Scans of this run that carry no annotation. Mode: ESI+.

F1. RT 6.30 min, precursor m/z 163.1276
* 105.032|100
* 110.054|16
* 120.082|38
* 125.988|40
* 127.094|33
* 128.986|33
* 131.064|32
* 132.064|34
* 155.832|30
* 161.109|54

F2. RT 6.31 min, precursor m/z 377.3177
* 221.161|11
* 229.269|13
* 241.189|8
* 260.059|13
* 271.147|15
* 285.282|8
* 288.210|7
* 289.763|9
* 297.237|100
* 298.238|11
* 300.128|8
* 310.033|11
* 314.958|10
* 316.755|13
* 323.226|11
* 329.254|9
* 335.165|8
* 340.693|12
* 363.137|9
* 375.130|11
* 375.244|19
* 375.361|9

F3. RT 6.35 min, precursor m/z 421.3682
* 118.104|60
* 133.091|57
* 153.063|79
* 195.035|31
* 234.079|60
* 255.237|57
* 264.238|28
* 270.312|78
* 280.073|74
* 280.280|86
* 325.204|48
* 333.336|64
* 336.012|19
* 347.163|100
* 362.088|74
* 365.137|78
* 394.953|45
* 407.380|69
* 415.449|34
* 419.193|72

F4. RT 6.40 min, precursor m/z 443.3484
* 111.021|75
* 142.936|100
* 151.041|87
* 155.103|85
* 162.842|73
* 169.084|83
* 184.182|73
* 189.103|73
* 199.093|88
* 211.941|77
* 252.004|75
* 258.176|98
* 275.108|88
* 275.185|73
* 303.297|77
* 309.270|77
* 309.998|79
* 310.275|81
* 339.269|100
* 373.974|94
* 398.087|96
* 441.276|85

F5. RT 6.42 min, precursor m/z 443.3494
* 217.135|65
* 226.218|75
* 227.126|65
* 227.192|62
* 319.250|65
* 329.171|57
* 345.196|57
* 351.256|58
* 352.197|60
* 363.148|70
* 363.254|78
* 363.387|67
* 364.309|68
* 379.168|83
* 381.296|100
* 383.150|65
* 387.212|62
* 409.765|72
* 410.317|85
* 425.236|67
* 441.253|78
* 441.298|62

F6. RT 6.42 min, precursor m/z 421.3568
* 118.901|6
* 131.087|7
* 171.104|7
* 227.200|5
* 257.154|7
* 271.226|9
* 291.052|6
* 311.219|9
* 312.723|7
* 320.128|6
* 323.251|6
* 327.912|7
* 329.182|6
* 341.264|100
* 342.268|22
* 345.422|6
* 350.183|6
* 383.162|6
* 387.279|6
* 404.281|7
* 418.377|6
* 419.271|6

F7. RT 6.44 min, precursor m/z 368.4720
* 90.080|21
* 101.027|17
* 104.057|22
* 125.019|18
* 147.079|18
* 173.963|17
* 198.132|20
* 207.179|17
* 237.176|15
* 239.203|15
* 320.211|18
* 323.101|17
* 326.181|21
* 327.195|100
* 327.278|17
* 328.202|37
* 329.197|22
* 333.322|16
* 345.202|18
* 346.199|17
* 353.262|16
* 366.140|18

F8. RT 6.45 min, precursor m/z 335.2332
* 82.968|11
* 91.057|12
* 92.059|9
* 133.104|9
* 180.937|8
* 197.027|7
* 229.197|6
* 240.273|8
* 256.147|9
* 269.230|7
* 282.162|11
* 295.171|18
* 295.239|9
* 315.280|8
* 319.229|8
* 332.333|17
* 332.766|14
* 333.107|10
* 333.151|9
* 333.242|15
* 333.285|7
* 333.332|100

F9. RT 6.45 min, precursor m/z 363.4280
* 133.091|36
* 147.182|34
* 195.124|48
* 196.126|33
* 199.164|35
* 213.215|43
* 220.151|9
* 230.875|39
* 257.137|53
* 257.250|34
* 257.754|15
* 258.000|22
* 269.995|40
* 279.038|20
* 295.102|34
* 301.139|100
* 302.851|24
* 304.227|48
* 331.721|55
* 347.263|28
* 347.289|21
* 361.251|49

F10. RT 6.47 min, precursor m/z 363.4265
* 96.118|87
* 141.022|62
* 161.186|82
* 171.010|51
* 189.046|78
* 197.117|76
* 202.186|76
* 234.055|75
* 236.130|64
* 249.191|71
* 251.121|67
* 280.160|69
* 302.149|78
* 314.941|71
* 336.800|51
* 338.255|100
* 343.262|87
* 345.257|82
* 350.672|89
* 356.276|78
* 361.140|80
* 361.282|87

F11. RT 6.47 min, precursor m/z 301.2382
* 123.115|58
* 171.003|48
* 179.106|63
* 200.174|45
* 209.186|63
* 219.797|39
* 238.112|21
* 241.159|76
* 244.997|29
* 245.077|56
* 259.082|100
* 278.952|18
* 282.276|56
* 288.748|61
* 299.102|65
* 299.257|60

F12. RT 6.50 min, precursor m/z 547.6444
* 104.096|78
* 125.099|70
* 129.971|88
* 144.073|67
* 160.134|100
* 166.045|64
* 188.114|65
* 215.137|60
* 254.147|79
* 255.233|60
* 265.158|80
* 269.201|64
* 280.160|62
* 318.184|74
* 351.249|67
* 372.894|67
* 398.368|91
* 439.849|73
* 453.170|65
* 516.282|68
* 545.335|89
* 545.797|74

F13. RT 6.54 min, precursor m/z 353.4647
* 81.920|65
* 181.194|55
* 191.092|58
* 223.211|88
* 225.193|57
* 248.808|92
* 251.271|80
* 259.094|66
* 280.006|85
* 309.165|68
* 309.328|54
* 310.323|72
* 313.290|51
* 314.288|60
* 317.244|66
* 331.307|63
* 350.339|55
* 351.141|63
* 351.170|63
* 351.215|54
* 351.277|100
* 351.346|100

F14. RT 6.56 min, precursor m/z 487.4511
* 132.904|14
* 133.087|26
* 223.964|15
* 239.149|31
* 240.099|15
* 245.236|14
* 257.067|14
* 281.183|14
* 301.276|15
* 326.069|19
* 329.206|17
* 343.851|15
* 349.208|14
* 359.218|15
* 365.137|16
* 393.747|16
* 397.166|14
* 399.195|13
* 407.333|100
* 449.792|14
* 485.369|15
* 485.782|18

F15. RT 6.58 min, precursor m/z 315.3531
* 114.976|77
* 116.896|86
* 121.109|26
* 123.110|74
* 135.000|70
* 149.130|47
* 166.163|86
* 184.796|91
* 199.153|98
* 205.201|82
* 207.205|70
* 209.154|60
* 224.217|91
* 227.909|49
* 230.981|60
* 251.243|93
* 289.171|84
* 297.241|100
* 298.245|56
* 299.181|46
* 313.135|42
* 313.214|63

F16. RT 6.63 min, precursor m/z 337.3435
* 102.948|73
* 111.141|68
* 136.962|70
* 149.011|91
* 151.007|43
* 161.131|42
* 192.943|50
* 193.117|62
* 198.191|76
* 199.134|88
* 217.127|100
* 239.244|50
* 244.991|39
* 245.932|31
* 249.135|51
* 264.009|69
* 298.232|57
* 299.147|53
* 308.970|42
* 335.149|39
* 335.185|50
* 335.219|69

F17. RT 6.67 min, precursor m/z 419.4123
* 112.988|69
* 133.065|60
* 232.184|74
* 237.057|54
* 285.185|54
* 297.284|54
* 301.157|61
* 321.380|50
* 329.829|75
* 334.169|53
* 343.244|49
* 351.903|51
* 354.307|51
* 371.194|79
* 388.240|58
* 395.108|57
* 404.290|49
* 413.897|60
* 416.374|100
* 417.008|57
* 417.325|65
* 417.374|89

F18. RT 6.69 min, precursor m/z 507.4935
* 184.158|58
* 184.867|62
* 197.989|77
* 210.109|84
* 245.134|77
* 254.944|81
* 265.158|62
* 273.788|54
* 276.194|69
* 283.273|93
* 287.225|66
* 340.330|66
* 397.255|69
* 415.246|63
* 433.441|54
* 448.771|57
* 468.303|57
* 483.798|62
* 487.328|58
* 498.843|63
* 505.309|100
* 505.358|69

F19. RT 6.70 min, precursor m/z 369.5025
* 105.065|34
* 107.071|43
* 133.833|38
* 136.041|32
* 145.896|31
* 149.023|32
* 165.090|43
* 232.957|39
* 238.060|36
* 248.065|29
* 250.078|37
* 268.255|27
* 295.188|33
* 310.883|40
* 311.279|38
* 324.328|100
* 325.172|34
* 325.334|31
* 327.077|28
* 327.214|44
* 331.219|43
* 367.277|67

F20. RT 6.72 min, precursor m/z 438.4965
* 121.094|81
* 125.975|71
* 132.102|67
* 135.005|75
* 149.081|76
* 189.037|65
* 200.069|67
* 201.033|70
* 227.130|81
* 303.170|71
* 315.223|78
* 316.812|71
* 323.728|67
* 335.217|68
* 381.198|67
* 391.268|79
* 396.422|67
* 417.215|65
* 417.243|100
* 435.216|71
* 436.200|73
* 436.246|68

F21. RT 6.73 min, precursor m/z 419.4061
* 130.998|24
* 154.192|31
* 159.116|23
* 173.077|29
* 203.109|29
* 247.125|27
* 263.130|27
* 280.180|34
* 286.154|27
* 291.004|34
* 299.274|35
* 300.121|24
* 312.301|23
* 326.264|25
* 359.208|23
* 373.294|30
* 377.091|27
* 393.152|25
* 416.380|58
* 417.060|35
* 417.258|37
* 417.378|100

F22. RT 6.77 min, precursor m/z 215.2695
* 108.053|28
* 117.159|25
* 139.110|44
* 153.120|33
* 158.993|73
* 176.831|56
* 177.066|30
* 181.055|59
* 184.094|58
* 194.136|100

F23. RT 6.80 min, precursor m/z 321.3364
* 107.967|69
* 134.994|79
* 188.188|14
* 200.154|52
* 265.262|49
* 267.201|56
* 274.190|46
* 279.192|56
* 282.892|8
* 283.129|54
* 305.208|44
* 305.239|59
* 319.124|58
* 319.216|100
* 321.341|11

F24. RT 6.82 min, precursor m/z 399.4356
* 143.877|11
* 229.179|40
* 235.003|48
* 245.075|59
* 271.156|37
* 283.059|46
* 285.780|46
* 285.999|28
* 286.023|39
* 297.271|49
* 299.729|24
* 309.274|28
* 310.294|27
* 311.318|30
* 321.262|31
* 339.259|57
* 365.242|46
* 370.417|5
* 381.315|51
* 397.270|100

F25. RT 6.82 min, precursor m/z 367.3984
* 178.845|23
* 223.135|24
* 228.099|31
* 233.106|30
* 235.885|24
* 257.068|27
* 297.284|15
* 309.320|17
* 319.161|36
* 322.137|24
* 324.312|18
* 327.082|26
* 327.124|20
* 347.289|18
* 351.164|27
* 352.291|8
* 361.221|29
* 362.880|15
* 365.101|27
* 365.140|100
* 365.276|18
* 365.352|25

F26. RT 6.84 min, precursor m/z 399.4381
* 97.958|57
* 99.049|100
* 139.077|69
* 194.097|55
* 225.043|60
* 239.142|57
* 241.202|55
* 249.160|48
* 253.149|46
* 281.908|68
* 286.130|66
* 288.961|45
* 312.668|83
* 323.188|55
* 340.248|60
* 344.709|68
* 350.161|43
* 359.155|62
* 364.698|85
* 383.264|72
* 397.247|65
* 397.280|69

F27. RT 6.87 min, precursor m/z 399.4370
* 155.106|68
* 158.016|61
* 176.093|66
* 193.042|61
* 210.114|90
* 215.137|59
* 224.078|68
* 279.052|64
* 283.132|78
* 283.261|92
* 296.304|76
* 307.171|98
* 310.311|61
* 327.145|58
* 354.327|66
* 357.208|59
* 361.770|71
* 363.316|59
* 371.194|100
* 372.249|63
* 387.683|90
* 397.268|78

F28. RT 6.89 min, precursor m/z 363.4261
* 113.096|33
* 133.084|30
* 151.094|39
* 177.119|42
* 178.112|28
* 195.121|100
* 196.135|40
* 201.045|31
* 201.138|35
* 242.000|32
* 243.104|24
* 257.247|26
* 258.263|29
* 273.065|27
* 281.241|30
* 286.127|41
* 317.684|30
* 319.290|41
* 320.243|23
* 342.680|27
* 361.078|27
* 361.229|37

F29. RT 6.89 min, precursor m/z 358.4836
* 119.084|17
* 121.077|27
* 130.082|23
* 162.049|18
* 166.980|19
* 188.863|19
* 201.005|19
* 220.943|25
* 227.133|16
* 231.844|17
* 237.223|16
* 239.121|12
* 297.165|15
* 319.151|14
* 322.351|18
* 340.283|17
* 340.357|48
* 341.348|17
* 342.216|14
* 342.360|15
* 355.860|18
* 356.284|100

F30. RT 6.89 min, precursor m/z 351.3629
* 86.876|39
* 167.204|55
* 174.137|32
* 213.108|70
* 239.229|35
* 253.156|39
* 262.814|29
* 276.022|39
* 291.256|28
* 293.171|56
* 309.208|50
* 313.302|66
* 318.852|78
* 330.730|44
* 331.294|60
* 332.712|61
* 333.293|85
* 344.894|34
* 348.745|45
* 349.162|37
* 349.191|100
* 349.246|50

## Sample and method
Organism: Homo sapiens
Instrument: maXis
Preparation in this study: Moist swabs (50% ethanol), extracted in ethanol-water (1:1); reverse-phase C18 LC, ESI positive, Bruker maXis Impact MS/MS.
Clinical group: healthy
Extract: ethanol-water (1:1)
Method: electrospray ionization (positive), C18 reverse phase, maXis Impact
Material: skin swab
Title: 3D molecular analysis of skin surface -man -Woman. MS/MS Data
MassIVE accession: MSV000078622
